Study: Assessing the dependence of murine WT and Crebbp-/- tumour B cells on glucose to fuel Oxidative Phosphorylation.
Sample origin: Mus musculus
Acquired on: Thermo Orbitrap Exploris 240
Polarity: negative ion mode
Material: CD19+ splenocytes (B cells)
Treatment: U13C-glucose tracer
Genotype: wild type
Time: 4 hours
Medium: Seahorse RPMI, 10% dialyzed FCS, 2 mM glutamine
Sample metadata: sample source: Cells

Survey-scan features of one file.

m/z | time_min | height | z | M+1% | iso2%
379.138 | 2.85 | 7.6e4 | - | - | -
90.019 | 2.86 | 1.2e5 | - | - | -
207.066 | 2.86 | 4.9e4 | - | - | -
411.090 | 2.86 | 3.2e4 | - | - | -
169.098 | 2.88 | 6.1e5 | - | - | -
355.098 | 2.88 | 2.9e5 | 1 | 13 | -
421.168 | 2.88 | 1.6e5 | - | - | -
378.146 | 2.88 | 1.0e5 | - | - | -
654.238 | 2.88 | 4.0e4 | - | - | -
116.035 | 2.88 | 3.5e4 | - | - | -
83.025 | 2.89 | 1.9e5 | - | - | -
109.041 | 2.89 | 1.8e5 | - | - | -
91.030 | 2.89 | 1.2e5 | - | - | -
272.019 | 2.89 | 1.0e5 | - | - | -
107.036 | 2.89 | 1.0e5 | - | - | -
82.041 | 2.89 | 5.9e4 | - | - | -
105.046 | 2.89 | 5.5e4 | - | - | -
92.025 | 2.89 | 5.1e4 | - | - | -
123.056 | 2.89 | 4.4e4 | - | - | -
165.021 | 2.91 | 1.1e5 | - | - | -
134.061 | 2.92 | 9.3e4 | - | - | -
389.139 | 2.92 | 4.7e4 | - | - | -
80.012 | 2.92 | 4.5e4 | - | - | -
633.260 | 2.92 | 4.3e4 | - | - | -
115.007 | 2.92 | 4.0e4 | - | - | -
118.051 | 2.92 | 3.8e4 | - | - | -
159.030 | 2.92 | 3.4e4 | - | - | -
299.259 | 2.92 | 3.3e4 | - | - | -
155.002 | 2.94 | 5.4e4 | - | - | -
164.035 | 2.94 | 3.7e4 | - | - | -
429.191 | 2.94 | 3.5e4 | - | - | -
73.030 | 2.96 | 6.7e5 | 1 | 4 | -
110.976 | 2.96 | 8.3e4 | - | - | -
166.050 | 2.96 | 6.0e4 | - | - | -
399.124 | 2.96 | 5.5e4 | - | - | -
76.988 | 2.97 | 6.3e4 | - | - | -
332.065 | 2.97 | 3.7e4 | - | - | -
159.066 | 2.99 | 3.3e5 | - | - | -
527.133 | 2.99 | 4.8e4 | - | - | -
312.011 | 3.00 | 7.5e4 | - | - | -
166.060 | 3.00 | 3.8e4 | - | - | -
74.025 | 3.03 | 9.8e4 | - | - | -
395.090 | 3.03 | 5.8e4 | - | - | -
154.051 | 3.03 | 3.2e4 | - | - | -
130.051 | 3.05 | 3.3e4 | - | - | -
74.025 | 3.11 | 1.1e5 | - | - | -
106.981 | 3.11 | 4.3e4 | - | - | -
356.029 | 3.13 | 6.8e4 | - | - | -
166.059 | 3.13 | 5.9e4 | - | - | -
166.022 | 3.13 | 5.6e4 | - | - | -
166.023 | 3.13 | 5.5e4 | - | - | -
417.960 | 3.13 | 5.3e4 | - | - | -
588.194 | 3.13 | 5.0e4 | - | - | -
166.024 | 3.13 | 3.3e4 | - | - | -
188.000 | 3.14 | 1.7e5 | 1 | 15 | -
134.047 | 3.14 | 1.3e5 | - | - | -
79.957 | 3.14 | 1.3e5 | - | - | -
355.061 | 3.14 | 7.8e4 | - | - | -
377.106 | 3.16 | 2.9e5 | 1 | 14 | -
339.983 | 3.16 | 1.3e5 | - | - | -
167.017 | 3.16 | 6.2e4 | - | - | -
74.025 | 3.24 | 1.1e5 | - | - | -
106.041 | 3.27 | 2.4e5 | - | - | -
196.028 | 3.27 | 4.4e4 | - | - | -
220.936 | 3.28 | 6.8e4 | - | - | -
181.051 | 3.31 | 1.8e5 | - | - | -
165.058 | 3.31 | 1.2e5 | - | - | -
74.025 | 3.31 | 8.9e4 | - | - | -
491.991 | 3.31 | 6.6e4 | - | - | -
160.062 | 3.35 | 3.4e4 | - | - | -
170.997 | 3.36 | 6.7e5 | - | - | -
320.896 | 3.38 | 3.2e4 | - | - | -
173.957 | 3.39 | 4.8e4 | - | - | -
681.097 | 3.39 | 3.7e4 | - | - | -
74.025 | 3.41 | 1.1e5 | - | - | -
392.031 | 3.41 | 8.5e4 | - | - | -
166.058 | 3.41 | 6.8e4 | - | - | -
166.050 | 3.41 | 6.0e4 | - | - | -
116.035 | 3.41 | 3.9e4 | - | - | -
432.024 | 3.41 | 3.6e4 | - | - | -
411.090 | 3.44 | 5.8e4 | - | - | -
603.119 | 3.44 | 5.5e4 | - | - | -
469.012 | 3.44 | 3.7e4 | - | - | -
409.046 | 3.44 | 3.6e4 | - | - | -
169.098 | 3.46 | 6.7e5 | - | - | -
79.957 | 3.47 | 8.7e4 | - | - | -
179.035 | 3.47 | 3.6e4 | - | - | -
89.024 | 3.49 | 4.9e5 | 1 | 7 | -
343.063 | 3.49 | 1.4e5 | - | - | -
92.035 | 3.50 | 3.3e5 | - | - | -
209.091 | 3.50 | 3.8e4 | - | - | -
312.972 | 3.50 | 3.7e4 | - | - | -
154.947 | 3.52 | 8.1e4 | - | - | -
166.050 | 3.52 | 6.0e4 | - | - | -
149.108 | 3.53 | 6.2e5 | - | - | -
172.958 | 3.53 | 4.2e5 | - | - | -
139.007 | 3.53 | 2.4e5 | - | - | -
298.914 | 3.53 | 8.2e4 | - | - | -
358.142 | 3.53 | 3.7e4 | - | - | -
335.902 | 3.53 | 3.6e4 | - | - | -
